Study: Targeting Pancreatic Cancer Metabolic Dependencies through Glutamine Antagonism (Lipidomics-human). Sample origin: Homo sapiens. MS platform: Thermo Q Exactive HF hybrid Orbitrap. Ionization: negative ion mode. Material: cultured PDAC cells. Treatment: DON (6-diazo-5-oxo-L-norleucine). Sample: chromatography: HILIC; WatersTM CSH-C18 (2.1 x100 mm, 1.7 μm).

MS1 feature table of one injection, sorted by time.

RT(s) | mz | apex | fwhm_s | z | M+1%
865 | 305.5693 | 3.3e4 | 18 | - | -
865 | 121.5023 | 2.3e4 | 6 | - | -
865 | 406.9013 | 2.2e4 | 24 | 1 | 22
866 | 275.0879 | 3.2e4 | 11 | - | -
868 | 673.0556 | 2.1e4 | 15 | 1 | 25
869 | 96.9415 | 6.1e4 | 14 | - | -
869 | 90.9547 | 5.1e4 | 24 | - | -
869 | 112.9843 | 2.4e4 | 51 | - | -
870 | 121.5008 | 2.2e4 | 11 | - | -
872 | 114.9355 | 2.8e4 | 18 | - | -
872 | 121.4573 | 2.2e4 | 17 | - | -
873 | 94.9960 | 6.0e4 | 10 | - | -
873 | 90.9857 | 5.3e4 | 14 | - | -
875 | 261.0721 | 9.3e4 | 14 | 1 | 8
875 | 247.0565 | 6.0e4 | 15 | 1 | 8
875 | 229.0458 | 4.6e4 | 15 | - | -
875 | 210.9713 | 2.2e4 | 16 | - | -
877 | 170.9964 | 2.1e4 | 67 | - | -
879 | 96.9764 | 9.5e4 | 8 | - | -
879 | 94.9961 | 5.8e4 | 7 | - | -
879 | 121.4992 | 2.0e4 | 7 | - | -
880 | 90.9548 | 5.3e4 | 11 | - | -
880 | 114.9365 | 2.8e4 | 15 | - | -
880 | 121.4563 | 2.3e4 | 5 | - | -
880 | 121.5006 | 2.2e4 | 5 | - | -
881 | 192.9097 | 1.2e5 | 33 | - | -
881 | 272.8825 | 7.2e4 | 31 | - | -
881 | 195.9052 | 5.8e4 | 62 | 1 | 9
881 | 90.9862 | 5.2e4 | 12 | - | -
881 | 288.9487 | 2.9e4 | 19 | - | -
881 | 165.0189 | 2.0e4 | 86 | - | -
883 | 88.9868 | 1.1e5 | 17 | - | -
883 | 158.9332 | 3.5e4 | 25 | - | -
884 | 79.9560 | 4.6e4 | 10 | - | -
884 | 121.4570 | 3.0e4 | 5 | - | -
884 | 348.9010 | 2.8e4 | 16 | - | -
884 | 191.0182 | 2.8e4 | 14 | - | -
886 | 90.9544 | 5.8e4 | 14 | - | -
886 | 94.9626 | 5.5e4 | 11 | - | -
886 | 270.9245 | 3.5e4 | 7 | - | -
886 | 238.8901 | 3.4e4 | 22 | - | -
886 | 285.0394 | 2.6e4 | 16 | - | -
887 | 194.9774 | 5.2e4 | 11 | - | -
887 | 121.5042 | 5.1e4 | 6 | - | -
887 | 121.4602 | 4.0e4 | 7 | - | -
887 | 77.7603 | 3.9e4 | 8 | - | -
887 | 77.7375 | 3.4e4 | 6 | - | -
887 | 218.9431 | 2.5e4 | 12 | - | -
887 | 294.8476 | 2.5e4 | 22 | - | -
887 | 121.4827 | 2.3e4 | 6 | - | -
888 | 179.8810 | 5.7e4 | 8 | - | -
888 | 77.7595 | 4.3e4 | 8 | - | -
888 | 176.9327 | 4.0e4 | 12 | - | -
888 | 121.4806 | 3.9e4 | 14 | - | -
888 | 77.7707 | 3.2e4 | 8 | - | -
888 | 99.9244 | 2.4e4 | 116 | - | -
890 | 79.9562 | 1.3e5 | 11 | - | -
890 | 94.9916 | 6.9e4 | 33 | - | -
890 | 336.8576 | 6.7e4 | 11 | - | -
890 | 121.5026 | 5.9e4 | 12 | - | -
890 | 94.9959 | 5.8e4 | 15 | - | -
890 | 90.9856 | 5.4e4 | 14 | - | -
890 | 195.9257 | 5.2e4 | 8 | - | -
890 | 98.9721 | 4.9e4 | 8 | - | -
890 | 176.9163 | 4.7e4 | 11 | - | -
890 | 77.7585 | 4.7e4 | 10 | - | -
890 | 236.8824 | 4.6e4 | 9 | - | -
890 | 176.9154 | 4.6e4 | 9 | - | -
890 | 77.7357 | 4.6e4 | 12 | - | -
890 | 97.1857 | 4.3e4 | 8 | - | -
890 | 179.8821 | 3.8e4 | 11 | - | -
890 | 114.9350 | 3.6e4 | 18 | - | -
890 | 485.9183 | 3.4e4 | 8 | - | -
890 | 254.8929 | 3.3e4 | 8 | - | -
890 | 179.0556 | 3.3e4 | 20 | - | -
890 | 197.8838 | 2.9e4 | 9 | - | -
890 | 121.5245 | 2.9e4 | 14 | - | -
890 | 175.9352 | 2.4e4 | 11 | - | -
890 | 472.7705 | 2.4e4 | 11 | - | -
890 | 488.7359 | 2.3e4 | 12 | - | -
890 | 121.4366 | 2.3e4 | 12 | - | -
890 | 456.8055 | 2.2e4 | 9 | - | -
890 | 232.8823 | 2.1e4 | 16 | - | -
890 | 77.7348 | 2.1e4 | 8 | - | -
890 | 91.0363 | 2.1e4 | 16 | - | -
891 | 78.9578 | 1.3e5 | 5 | - | -
891 | 138.9691 | 9.0e4 | 12 | - | -
891 | 450.7894 | 6.5e4 | 9 | - | -
891 | 77.7364 | 5.3e4 | 12 | - | -
891 | 121.4571 | 4.1e4 | 7 | - | -
891 | 218.9039 | 4.0e4 | 14 | - | -
891 | 121.4795 | 3.8e4 | 7 | - | -
891 | 77.7701 | 3.5e4 | 9 | - | -
891 | 332.8364 | 2.9e4 | 11 | - | -
891 | 175.9366 | 2.8e4 | 11 | - | -
891 | 116.0708 | 2.8e4 | 11 | - | -
891 | 288.8307 | 2.6e4 | 15 | - | -
891 | 368.7872 | 2.4e4 | 12 | - | -
891 | 100.9845 | 2.1e4 | 15 | - | -
892 | 194.8771 | 1.3e5 | 11 | - | -
892 | 254.8553 | 1.0e5 | 18 | - | -
892 | 138.9697 | 7.1e4 | 12 | - | -
892 | 352.8222 | 5.7e4 | 14 | - | -
892 | 121.5011 | 5.6e4 | 5 | - | -
892 | 77.7580 | 4.3e4 | 7 | - | -
892 | 98.9367 | 4.1e4 | 14 | - | -
892 | 238.8911 | 3.2e4 | 11 | - | -
892 | 77.7248 | 3.0e4 | 10 | - | -
892 | 77.7695 | 3.0e4 | 11 | - | -
892 | 121.5234 | 2.7e4 | 7 | - | -
892 | 174.8944 | 2.5e4 | 14 | - | -
892 | 121.4358 | 2.4e4 | 14 | - | -
892 | 485.9095 | 2.3e4 | 5 | - | -
892 | 157.1229 | 2.3e4 | 90 | - | -
892 | 296.9203 | 2.1e4 | 12 | - | -
892 | 91.0051 | 2.0e4 | 19 | - | -
894 | 290.9667 | 7.8e4 | 15 | 1 | 9
894 | 88.9867 | 5.6e4 | 11 | - | -
894 | 121.4585 | 4.9e4 | 11 | - | -
894 | 374.8051 | 2.5e4 | 12 | - | -
894 | 143.9150 | 2.2e4 | 32 | - | -
895 | 143.9140 | 2.4e4 | 32 | - | -
896 | 111.0074 | 1.4e5 | 12 | - | -
896 | 226.8847 | 4.2e4 | 43 | - | -
896 | 158.9339 | 3.1e4 | 26 | - | -
896 | 121.4595 | 2.9e4 | 6 | - | -
899 | 192.9097 | 1.2e5 | 17 | - | -
899 | 96.9421 | 1.1e5 | 6 | - | -
899 | 272.8824 | 8.8e4 | 15 | - | -
899 | 94.9631 | 6.8e4 | 7 | - | -
899 | 90.9549 | 4.2e4 | 13 | - | -
899 | 258.8809 | 3.0e4 | 30 | - | -
902 | 125.8988 | 4.0e4 | 24 | - | -
902 | 292.8564 | 2.6e4 | 25 | - | -
903 | 106.0398 | 1.0e5 | 6 | - | -
903 | 121.4593 | 2.2e4 | 19 | - | -
905 | 94.9963 | 6.0e4 | 13 | - | -
906 | 94.9631 | 6.9e4 | 7 | - | -
908 | 96.9414 | 3.9e4 | 18 | - | -
908 | 482.9598 | 3.7e4 | 52 | - | -
908 | 157.1220 | 2.4e4 | 6 | - | -
909 | 94.9914 | 5.3e4 | 12 | - | -
910 | 121.5032 | 2.1e4 | 19 | - | -
912 | 114.9366 | 2.7e4 | 19 | - | -
912 | 313.9302 | 2.3e4 | 147 | - | -
912 | 121.4564 | 2.0e4 | 4 | - | -
913 | 112.0505 | 2.2e4 | 48 | - | -
914 | 94.9959 | 6.0e4 | 14 | - | -
914 | 90.9857 | 5.6e4 | 18 | - | -
916 | 121.5031 | 2.1e4 | 19 | - | -
921 | 94.9960 | 5.7e4 | 26 | - | -
923 | 192.9191 | 2.2e4 | 32 | - | -
927 | 90.9544 | 5.8e4 | 18 | - | -
927 | 106.0398 | 5.0e4 | 7 | - | -
927 | 162.9592 | 2.0e4 | 57 | - | -
930 | 94.9915 | 7.3e4 | 26 | - | -
931 | 196.9349 | 3.8e4 | 48 | - | -
932 | 285.0400 | 5.3e4 | 15 | 1 | 13
932 | 121.4596 | 2.2e4 | 18 | - | -
935 | 121.4584 | 2.1e4 | 15 | - | -
937 | 112.9844 | 2.3e4 | 87 | - | -
937 | 121.5033 | 2.1e4 | 14 | - | -
938 | 422.0866 | 6.4e4 | 17 | 1 | 19
938 | 96.9760 | 6.4e4 | 67 | - | -
942 | 125.8988 | 3.4e4 | 31 | - | -
944 | 121.5042 | 2.1e4 | 7 | - | -
945 | 94.9632 | 7.7e4 | 21 | - | -
945 | 90.9861 | 5.8e4 | 11 | - | -
945 | 114.9356 | 3.5e4 | 62 | - | -
946 | 94.9915 | 6.7e4 | 15 | - | -
946 | 112.0504 | 2.0e4 | 36 | - | -
953 | 162.9594 | 2.7e4 | 60 | - | -
953 | 121.5053 | 2.2e4 | 19 | - | -
956 | 90.9544 | 5.8e4 | 17 | - | -
957 | 114.9365 | 4.1e4 | 15 | - | -
960 | 121.4609 | 2.2e4 | 6 | - | -
961 | 94.9625 | 5.4e4 | 18 | - | -
961 | 402.9938 | 2.2e4 | 22 | - | -
963 | 196.9349 | 3.7e4 | 23 | - | -
963 | 125.8988 | 3.3e4 | 23 | - | -
967 | 111.0188 | 5.5e4 | 17 | - | -
968 | 111.0076 | 2.3e4 | 32 | - | -
968 | 235.9528 | 2.2e4 | 122 | - | -
968 | 121.4624 | 2.2e4 | 15 | - | -
970 | 121.5076 | 2.1e4 | 10 | - | -
974 | 90.9858 | 5.8e4 | 11 | - | -
974 | 173.9569 | 2.1e4 | 26 | - | -
975 | 114.9365 | 4.5e4 | 13 | - | -
977 | 116.0705 | 2.7e4 | 47 | - | -
980 | 94.9963 | 5.8e4 | 19 | - | -
981 | 150.9374 | 2.5e4 | 26 | - | -
981 | 121.5060 | 2.1e4 | 18 | - | -
985 | 74.9927 | 5.5e4 | 578 | 1 | 9
985 | 152.9264 | 2.5e4 | 42 | - | -
985 | 121.4627 | 2.1e4 | 21 | - | -
988 | 328.0455 | 4.1e4 | 24 | 1 | 20
988 | 114.9366 | 3.7e4 | 10 | - | -
988 | 121.5034 | 2.0e4 | 7 | - | -
989 | 125.8989 | 2.9e4 | 37 | - | -
991 | 152.9171 | 2.2e4 | 12 | - | -
